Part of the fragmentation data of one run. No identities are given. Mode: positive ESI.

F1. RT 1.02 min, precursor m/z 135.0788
93.045	999
94.052	774
135.079	560
84.032	113
68.037	45
95.060	38

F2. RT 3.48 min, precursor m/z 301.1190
301.119	999
89.060	140
70.065	140
172.048	41

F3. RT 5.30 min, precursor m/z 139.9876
116.972	999
57.935	247
113.033	56
70.065	50

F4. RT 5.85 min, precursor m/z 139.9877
116.972	999
57.935	319
139.987	42
97.076	37

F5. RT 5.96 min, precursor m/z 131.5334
86.096	999
97.009	131
88.004	108
69.070	38
115.964	30

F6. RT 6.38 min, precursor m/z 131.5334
86.096	999
97.009	146
88.004	126
115.964	38
69.070	35

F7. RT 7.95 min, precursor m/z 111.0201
97.009	999
70.065	823
88.004	820
83.060	656
91.069	572

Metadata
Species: Mus musculus
Instrument: Q Exactive
Extract: 70% methanol
Material: kidney
Genotype: Baat knockout
Project: BAAT knockout mouse metabolome
Repository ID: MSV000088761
